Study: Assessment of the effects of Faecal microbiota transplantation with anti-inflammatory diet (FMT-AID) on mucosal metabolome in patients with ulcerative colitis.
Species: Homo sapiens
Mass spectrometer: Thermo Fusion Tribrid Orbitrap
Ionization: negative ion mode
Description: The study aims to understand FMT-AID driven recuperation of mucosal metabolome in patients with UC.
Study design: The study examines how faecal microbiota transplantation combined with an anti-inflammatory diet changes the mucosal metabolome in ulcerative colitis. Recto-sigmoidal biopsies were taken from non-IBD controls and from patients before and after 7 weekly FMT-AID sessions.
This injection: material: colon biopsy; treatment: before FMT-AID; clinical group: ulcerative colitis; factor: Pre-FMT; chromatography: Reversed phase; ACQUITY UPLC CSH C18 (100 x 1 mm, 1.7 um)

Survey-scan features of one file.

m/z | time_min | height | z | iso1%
213.0769 | 8.07 | 5.5e3 | - | -
217.1082 | 8.10 | 3.6e4 | - | -
385.1618 | 8.10 | 3.2e4 | - | -
211.0609 | 8.10 | 1.3e4 | - | -
237.0770 | 8.10 | 1.2e4 | - | -
255.0876 | 8.10 | 1.2e4 | - | -
275.1501 | 8.10 | 1.1e4 | - | -
534.3300 | 8.10 | 1.1e4 | - | -
177.0557 | 8.10 | 9.9e3 | - | -
116.9315 | 8.10 | 6.8e3 | - | -
267.0440 | 8.13 | 4.6e4 | - | -
384.9356 | 8.13 | 2.6e4 | - | -
685.3532 | 8.13 | 2.4e4 | - | -
468.2467 | 8.13 | 1.1e4 | - | -
179.0713 | 8.13 | 8.2e3 | - | -
385.1506 | 8.13 | 7.3e3 | - | -
509.1965 | 8.16 | 8.3e4 | 1 | 30
360.1302 | 8.16 | 6.5e4 | - | -
163.0400 | 8.16 | 4.3e4 | - | -
387.1663 | 8.16 | 3.5e4 | - | -
659.7864 | 8.16 | 3.1e4 | - | -
487.2413 | 8.16 | 2.6e4 | - | -
231.1239 | 8.16 | 2.6e4 | - | -
303.1387 | 8.16 | 2.4e4 | - | -
341.0128 | 8.16 | 2.2e4 | - | -
140.0538 | 8.16 | 1.3e4 | - | -
409.0003 | 8.16 | 9.9e3 | - | -
415.0173 | 8.16 | 9.1e3 | - | -
166.9941 | 8.16 | 7.9e3 | - | -
88.0120 | 8.16 | 6.6e3 | - | -
394.8914 | 8.16 | 6.1e3 | - | -
154.9961 | 8.16 | 5.7e3 | - | -
296.0325 | 8.18 | 5.0e4 | 1 | 24
369.2185 | 8.18 | 3.6e4 | - | -
347.0298 | 8.18 | 2.1e4 | - | -
310.9801 | 8.18 | 1.6e4 | - | -
198.0408 | 8.18 | 9.6e3 | - | -
159.0298 | 8.18 | 8.9e3 | - | -
269.0135 | 8.18 | 8.5e3 | - | -
257.1032 | 8.18 | 7.1e3 | - | -
328.9039 | 8.21 | 2.1e4 | - | -
373.1408 | 8.21 | 2.0e4 | - | -
200.0929 | 8.21 | 2.0e4 | - | -
202.0907 | 8.21 | 1.7e4 | - | -
341.1246 | 8.21 | 9.2e3 | - | -
91.2350 | 8.21 | 8.4e3 | - | -
203.1289 | 8.21 | 8.0e3 | - | -
236.0256 | 8.21 | 7.2e3 | - | -
247.0647 | 8.21 | 7.1e3 | - | -
172.0615 | 8.21 | 6.7e3 | - | -
569.3673 | 8.24 | 5.6e4 | - | -
317.1145 | 8.24 | 2.2e4 | - | -
207.0300 | 8.24 | 1.9e4 | - | -
432.1813 | 8.24 | 1.7e4 | - | -
234.0773 | 8.24 | 1.2e4 | - | -
221.0820 | 8.24 | 1.0e4 | - | -
491.1927 | 8.27 | 9.1e4 | - | -
193.0549 | 8.27 | 7.8e4 | - | -
193.0202 | 8.27 | 7.2e4 | - | -
193.0798 | 8.27 | 7.1e4 | - | -
183.0046 | 8.27 | 8.9e3 | - | -
390.9962 | 8.30 | 9.1e4 | 1 | 13
289.0388 | 8.30 | 8.6e4 | - | -
292.9761 | 8.30 | 8.1e4 | - | -
477.0782 | 8.30 | 7.8e4 | - | -
251.0094 | 8.30 | 7.7e4 | - | -
471.0613 | 8.30 | 5.8e4 | - | -
340.9815 | 8.30 | 5.6e4 | - | -
427.0948 | 8.30 | 3.1e4 | - | -
369.9996 | 8.30 | 3.0e4 | - | -
539.0490 | 8.30 | 2.7e4 | - | -
253.0066 | 8.30 | 2.6e4 | - | -
383.9789 | 8.30 | 2.5e4 | - | -
338.9811 | 8.30 | 2.4e4 | - | -
342.9769 | 8.30 | 2.3e4 | - | -
189.1134 | 8.30 | 2.2e4 | - | -
305.0645 | 8.30 | 2.1e4 | - | -
333.0458 | 8.30 | 2.0e4 | - | -
346.9844 | 8.30 | 2.0e4 | - | -
379.0085 | 8.30 | 1.9e4 | - | -
332.9687 | 8.30 | 1.9e4 | - | -
77.0394 | 8.30 | 1.9e4 | - | -
277.0121 | 8.30 | 1.4e4 | - | -
319.1301 | 8.30 | 1.4e4 | - | -
307.0314 | 8.30 | 1.3e4 | - | -
193.0817 | 8.33 | 5.7e4 | - | -
397.0131 | 8.33 | 5.3e4 | 1 | 19
321.9788 | 8.33 | 3.7e4 | - | -
458.9837 | 8.33 | 3.3e4 | - | -
193.0589 | 8.33 | 2.9e4 | - | -
359.1350 | 8.33 | 1.9e4 | - | -
465.0007 | 8.33 | 1.9e4 | - | -
379.9843 | 8.33 | 1.9e4 | - | -
258.0206 | 8.33 | 1.7e4 | - | -
153.0920 | 8.33 | 1.4e4 | - | -
150.0018 | 8.33 | 1.3e4 | - | -
193.0769 | 8.33 | 1.1e4 | - | -
229.0119 | 8.33 | 9.9e3 | - | -
222.0773 | 8.33 | 6.3e3 | - | -
193.0453 | 8.36 | 7.0e4 | - | -
197.0819 | 8.36 | 2.8e4 | - | -
337.1230 | 8.36 | 2.1e4 | - | -
192.3386 | 8.36 | 1.9e4 | - | -
400.1914 | 8.36 | 1.6e4 | - | -
526.9713 | 8.36 | 1.4e4 | - | -
215.1289 | 8.36 | 6.3e3 | - | -
520.9542 | 8.36 | 6.1e3 | - | -
355.1037 | 8.39 | 6.1e4 | 1 | 16
277.0672 | 8.39 | 4.2e4 | - | -
271.0503 | 8.39 | 3.6e4 | - | -
125.0970 | 8.39 | 3.4e4 | - | -
339.0376 | 8.39 | 1.5e4 | - | -
254.0544 | 8.39 | 1.4e4 | - | -
267.5458 | 8.39 | 1.4e4 | - | -
191.0351 | 8.39 | 1.2e4 | - | -
593.3353 | 8.42 | 3.0e4 | - | -
237.1134 | 8.42 | 2.2e4 | - | -
259.0102 | 8.42 | 8.4e3 | - | -
259.1189 | 8.42 | 7.3e3 | - | -
323.0288 | 8.42 | 7.0e3 | - | -
171.1026 | 8.45 | 7.9e4 | - | -
381.1070 | 8.45 | 4.5e4 | - | -
814.3850 | 8.45 | 3.6e4 | - | -
243.1240 | 8.45 | 3.5e4 | - | -
452.1499 | 8.45 | 1.5e4 | - | -
203.1289 | 8.45 | 1.4e4 | - | -
295.1190 | 8.45 | 1.2e4 | - | -
241.0732 | 8.45 | 1.1e4 | - | -
331.1765 | 8.45 | 9.9e3 | - | -
109.0293 | 8.45 | 7.5e3 | - | -
169.0506 | 8.45 | 7.2e3 | - | -
317.1509 | 8.48 | 2.5e4 | - | -
289.1295 | 8.48 | 2.2e4 | - | -
211.0976 | 8.48 | 2.2e4 | - | -
213.0745 | 8.48 | 2.0e4 | - | -
253.1084 | 8.48 | 1.4e4 | - | -
205.0118 | 8.48 | 9.7e3 | - | -
222.0021 | 8.48 | 9.6e3 | - | -
255.0877 | 8.48 | 8.4e3 | - | -
93.0344 | 8.48 | 6.7e3 | - | -
139.0399 | 8.48 | 6.7e3 | - | -
202.9971 | 8.51 | 6.4e4 | - | -
91.0132 | 8.51 | 3.5e4 | - | -
375.1662 | 8.51 | 2.4e4 | - | -
245.1396 | 8.51 | 2.0e4 | - | -
266.5380 | 8.51 | 1.1e4 | - | -
231.5533 | 8.51 | 9.0e3 | - | -
205.0871 | 8.51 | 7.3e3 | - | -
772.3378 | 8.54 | 4.7e4 | 1 | 38
162.0560 | 8.54 | 3.0e4 | - | -
289.1658 | 8.54 | 2.7e4 | - | -
361.1870 | 8.54 | 2.3e4 | - | -
267.1240 | 8.54 | 2.0e4 | - | -
255.1240 | 8.54 | 9.2e3 | - | -
130.9284 | 8.54 | 9.0e3 | - | -
240.0751 | 8.54 | 7.5e3 | - | -
289.8857 | 8.54 | 7.0e3 | - | -
89.0336 | 8.54 | 6.4e3 | - | -
286.0948 | 8.57 | 6.6e4 | - | -
244.9717 | 8.57 | 2.0e4 | - | -
233.0573 | 8.57 | 1.9e4 | - | -
174.0020 | 8.57 | 1.8e4 | - | -
275.1502 | 8.57 | 1.7e4 | - | -
112.0232 | 8.57 | 9.1e3 | - | -
155.0349 | 8.57 | 8.0e3 | - | -
351.1129 | 8.57 | 6.8e3 | - | -
114.0195 | 8.57 | 6.4e3 | - | -
188.9863 | 8.57 | 6.2e3 | - | -
185.0819 | 8.60 | 3.8e4 | - | -
243.0334 | 8.60 | 3.0e4 | - | -
716.3632 | 8.60 | 1.8e4 | - | -
266.0180 | 8.60 | 1.7e4 | - | -
112.9881 | 8.60 | 1.1e4 | - | -
286.9700 | 8.60 | 9.4e3 | - | -
229.1447 | 8.60 | 9.3e3 | - | -
325.8624 | 8.60 | 7.2e3 | - | -
130.9835 | 8.60 | 5.5e3 | - | -
330.9210 | 8.60 | 5.3e3 | - | -
199.0976 | 8.63 | 5.6e4 | - | -
173.1183 | 8.63 | 3.2e4 | - | -
171.0121 | 8.63 | 3.0e4 | - | -
231.0516 | 8.63 | 3.0e4 | - | -
671.3088 | 8.63 | 1.2e4 | - | -
299.9244 | 8.63 | 9.1e3 | - | -
245.1032 | 8.63 | 7.3e3 | - | -
313.0469 | 8.63 | 6.5e3 | - | -
319.1665 | 8.66 | 8.8e4 | - | -
277.1083 | 8.66 | 4.3e4 | - | -
301.1196 | 8.66 | 2.6e4 | - | -
155.0713 | 8.66 | 1.6e4 | - | -
349.9068 | 8.66 | 1.3e4 | - | -
576.8640 | 8.66 | 1.3e4 | - | -
259.9339 | 8.66 | 1.3e4 | - | -
436.8773 | 8.66 | 9.9e3 | - | -
229.8744 | 8.66 | 8.5e3 | - | -
110.0246 | 8.66 | 8.1e3 | - | -
153.0556 | 8.66 | 7.8e3 | - | -
271.9295 | 8.66 | 6.4e3 | - | -
178.0509 | 8.69 | 6.9e4 | - | -
152.0352 | 8.69 | 5.5e4 | - | -
266.0362 | 8.69 | 3.8e4 | - | -
91.0131 | 8.69 | 3.7e4 | - | -
322.1145 | 8.69 | 3.4e4 | - | -
154.9740 | 8.69 | 3.3e4 | - | -
362.2187 | 8.69 | 2.4e4 | - | -
189.1132 | 8.69 | 1.9e4 | - | -
243.9470 | 8.69 | 1.7e4 | - | -
329.1145 | 8.69 | 1.6e4 | - | -
130.9286 | 8.69 | 1.5e4 | - | -
262.0700 | 8.69 | 1.1e4 | - | -
343.2127 | 8.69 | 9.1e3 | - | -
254.0726 | 8.69 | 9.0e3 | - | -
249.9640 | 8.69 | 8.5e3 | - | -
153.0031 | 8.69 | 8.0e3 | - | -
247.0647 | 8.69 | 7.9e3 | - | -
456.8615 | 8.69 | 7.4e3 | - | -
159.1026 | 8.72 | 9.5e4 | - | -
258.1712 | 8.72 | 9.3e4 | - | -
446.9060 | 8.72 | 4.5e4 | - | -
372.9016 | 8.72 | 4.0e4 | - | -
104.9537 | 8.72 | 2.6e4 | - | -
407.2078 | 8.72 | 1.3e4 | - | -
239.0927 | 8.72 | 1.3e4 | - | -
218.9724 | 8.72 | 1.2e4 | - | -
246.0625 | 8.72 | 1.1e4 | - | -
134.0610 | 8.72 | 1.1e4 | - | -
167.0713 | 8.72 | 1.1e4 | - | -
145.9416 | 8.72 | 9.7e3 | - | -
89.0148 | 8.72 | 8.8e3 | - | -
244.9478 | 8.72 | 7.3e3 | - | -
174.9603 | 8.72 | 7.3e3 | - | -
307.8906 | 8.72 | 6.8e3 | - | -
172.9914 | 8.75 | 6.9e4 | - | -
514.8935 | 8.75 | 3.0e4 | - | -
185.0383 | 8.75 | 2.4e4 | - | -
462.1772 | 8.75 | 2.0e4 | - | -
508.8766 | 8.75 | 2.0e4 | - | -
311.1073 | 8.75 | 2.0e4 | - | -
114.9897 | 8.75 | 1.4e4 | - | -
273.1346 | 8.75 | 1.2e4 | - | -
162.9823 | 8.75 | 1.2e4 | - | -
89.0257 | 8.75 | 1.1e4 | - | -
268.9548 | 8.75 | 9.9e3 | - | -
187.0400 | 8.75 | 9.8e3 | - | -
303.9137 | 8.75 | 9.4e3 | - | -
171.9469 | 8.75 | 8.3e3 | - | -
222.9503 | 8.75 | 8.2e3 | - | -
395.9087 | 8.75 | 6.8e3 | - | -
294.9538 | 8.78 | 2.0e4 | - | -
207.0662 | 8.78 | 1.8e4 | - | -
203.4987 | 8.78 | 1.4e4 | - | -
212.0024 | 8.78 | 1.3e4 | - | -
379.9220 | 8.78 | 8.6e3 | - | -
288.9366 | 8.78 | 7.9e3 | - | -
327.9213 | 8.78 | 7.8e3 | - | -
101.9413 | 8.78 | 7.8e3 | - | -
422.1823 | 8.81 | 8.4e4 | - | -
491.1381 | 8.81 | 8.2e4 | - | -
223.0952 | 8.81 | 7.1e4 | - | -
213.0153 | 8.81 | 1.7e4 | - | -
285.0407 | 8.81 | 9.1e3 | - | -
248.0777 | 8.81 | 8.0e3 | - | -
246.9366 | 8.81 | 7.9e3 | - | -
181.0870 | 8.81 | 7.9e3 | - | -
102.9377 | 8.81 | 7.5e3 | - | -
442.8940 | 8.81 | 7.4e3 | - | -
233.0014 | 8.81 | 7.0e3 | - | -
71.0136 | 8.81 | 6.9e3 | - | -
299.0531 | 8.84 | 5.5e4 | - | -
340.1339 | 8.84 | 4.4e4 | - | -
146.9385 | 8.84 | 4.2e4 | - | -
232.5612 | 8.84 | 3.7e4 | - | -
265.1084 | 8.84 | 2.6e4 | - | -
238.9318 | 8.84 | 2.2e4 | - | -
368.8898 | 8.84 | 1.4e4 | - | -
257.1662 | 8.84 | 9.1e3 | - | -
324.8824 | 8.84 | 8.8e3 | - | -
378.9186 | 8.87 | 9.9e4 | - | -
102.9566 | 8.87 | 6.9e4 | - | -
396.8913 | 8.87 | 2.7e4 | - | -
185.1183 | 8.87 | 2.4e4 | - | -
322.8869 | 8.87 | 1.8e4 | - | -
271.1091 | 8.87 | 1.6e4 | - | -
207.0145 | 8.87 | 1.5e4 | - | -
259.1553 | 8.87 | 1.1e4 | - | -
526.8492 | 8.87 | 9.4e3 | - | -
246.5768 | 8.87 | 9.1e3 | - | -
103.0035 | 8.87 | 8.8e3 | - | -
159.9792 | 8.87 | 8.0e3 | - | -
237.0771 | 8.87 | 7.1e3 | - | -
294.9860 | 8.89 | 1.0e5 | - | -
248.9805 | 8.89 | 9.5e4 | - | -
90.9938 | 8.89 | 4.4e4 | - | -
232.9148 | 8.89 | 2.0e4 | - | -
349.0026 | 8.89 | 1.6e4 | - | -
160.9766 | 8.89 | 1.2e4 | - | -
374.9067 | 8.89 | 1.1e4 | - | -
112.9719 | 8.89 | 1.1e4 | - | -
251.0309 | 8.89 | 1.0e4 | - | -
162.0196 | 8.89 | 9.0e3 | - | -
140.9860 | 8.92 | 6.7e4 | - | -
385.1870 | 8.92 | 4.8e4 | - | -
421.1872 | 8.92 | 3.4e4 | - | -
239.1290 | 8.92 | 3.3e4 | - | -
302.1975 | 8.92 | 2.3e4 | - | -
306.9193 | 8.92 | 2.0e4 | - | -
215.9218 | 8.92 | 1.9e4 | - | -
266.0532 | 8.92 | 1.1e4 | - | -
68.9955 | 8.92 | 1.1e4 | - | -
265.9508 | 8.92 | 8.2e3 | - | -
333.9383 | 8.92 | 8.2e3 | - | -
188.9331 | 8.92 | 7.3e3 | - | -
136.0403 | 8.92 | 7.1e3 | - | -
317.9514 | 8.92 | 6.5e3 | - | -
223.0977 | 8.95 | 6.7e4 | 1 | 13
407.2077 | 8.95 | 5.8e4 | - | -
329.1907 | 8.95 | 4.7e4 | - | -
339.1816 | 8.95 | 3.1e4 | - | -
240.0515 | 8.95 | 2.9e4 | - | -
452.9230 | 8.95 | 2.7e4 | - | -
300.9023 | 8.95 | 1.7e4 | - | -
458.8618 | 8.95 | 1.3e4 | - | -
375.1577 | 8.95 | 1.3e4 | - | -
259.1817 | 8.95 | 1.2e4 | - | -
464.8788 | 8.95 | 1.1e4 | - | -
213.9638 | 8.95 | 9.8e3 | - | -
91.0065 | 8.95 | 9.4e3 | - | -
233.0672 | 8.95 | 6.6e3 | - | -
154.9904 | 8.98 | 4.7e4 | - | -
213.1133 | 8.98 | 3.4e4 | - | -
365.1971 | 8.98 | 2.9e4 | - | -
225.1133 | 8.98 | 1.9e4 | - | -
299.9192 | 8.98 | 1.7e4 | - | -
148.9389 | 8.98 | 1.4e4 | - | -
287.6119 | 8.98 | 1.4e4 | - | -
582.8812 | 8.98 | 1.4e4 | - | -
183.1026 | 8.98 | 1.1e4 | - | -
141.0920 | 8.98 | 1.1e4 | - | -
176.9521 | 8.98 | 1.1e4 | - | -
257.9191 | 8.98 | 9.9e3 | - | -
116.9314 | 8.98 | 9.1e3 | - | -
311.9346 | 8.98 | 9.0e3 | - | -
174.9606 | 8.98 | 7.5e3 | - | -
166.0509 | 9.01 | 3.6e4 | - | -
198.9316 | 9.01 | 3.1e4 | - | -
287.1502 | 9.01 | 3.0e4 | - | -
440.8891 | 9.01 | 3.0e4 | - | -
195.0663 | 9.01 | 1.9e4 | - | -
539.2502 | 9.01 | 1.5e4 | - | -
330.8993 | 9.01 | 1.3e4 | - | -
260.9023 | 9.01 | 1.3e4 | - | -
266.9193 | 9.01 | 1.1e4 | - | -
398.8868 | 9.01 | 9.7e3 | - | -
233.0014 | 9.01 | 9.4e3 | - | -
324.8824 | 9.01 | 7.7e3 | - | -
252.9036 | 9.01 | 6.9e3 | - | -
353.1607 | 9.04 | 8.0e4 | - | -
483.2350 | 9.04 | 7.9e4 | - | -
395.1826 | 9.04 | 6.9e4 | - | -
253.1083 | 9.04 | 5.7e4 | - | -
209.0820 | 9.04 | 3.6e4 | - | -
246.0750 | 9.04 | 3.4e4 | - | -
299.0311 | 9.04 | 2.0e4 | - | -
283.1553 | 9.04 | 1.9e4 | - | -
390.8745 | 9.04 | 1.5e4 | - | -
207.9676 | 9.04 | 1.0e4 | - | -
259.0102 | 9.04 | 7.6e3 | - | -
388.8740 | 9.04 | 7.4e3 | - | -
258.9160 | 9.07 | 3.2e4 | - | -
257.0491 | 9.07 | 2.5e4 | - | -
520.9105 | 9.07 | 1.1e4 | - | -
328.8897 | 9.07 | 1.1e4 | - | -
362.9411 | 9.07 | 8.8e3 | - | -
292.9869 | 9.07 | 8.2e3 | - | -
247.0647 | 9.07 | 7.7e3 | - | -
384.9356 | 9.10 | 4.5e4 | - | -
328.9039 | 9.10 | 4.1e4 | - | -
417.2132 | 9.10 | 2.3e4 | - | -
640.2911 | 9.10 | 1.5e4 | - | -
281.1760 | 9.10 | 1.4e4 | - | -
320.8865 | 9.10 | 1.2e4 | - | -
295.1123 | 9.10 | 8.6e3 | - | -
420.9069 | 9.10 | 8.1e3 | - | -
255.1603 | 9.10 | 7.1e3 | - | -
190.9284 | 9.13 | 9.6e4 | - | -
169.0869 | 9.13 | 8.4e4 | - | -
260.9164 | 9.13 | 4.3e4 | - | -
232.0003 | 9.13 | 4.2e4 | - | -
286.2025 | 9.13 | 4.2e4 | - | -
289.0696 | 9.13 | 3.5e4 | - | -
316.2131 | 9.13 | 3.3e4 | - | -
203.1289 | 9.13 | 2.4e4 | - | -
326.9035 | 9.13 | 2.3e4 | - | -
262.9119 | 9.13 | 2.0e4 | - | -
475.1976 | 9.13 | 1.9e4 | - | -
364.9975 | 9.13 | 1.8e4 | - | -
394.8910 | 9.13 | 1.7e4 | - | -
273.1710 | 9.13 | 1.6e4 | - | -
267.0877 | 9.13 | 1.5e4 | - | -
203.0018 | 9.13 | 1.2e4 | - | -
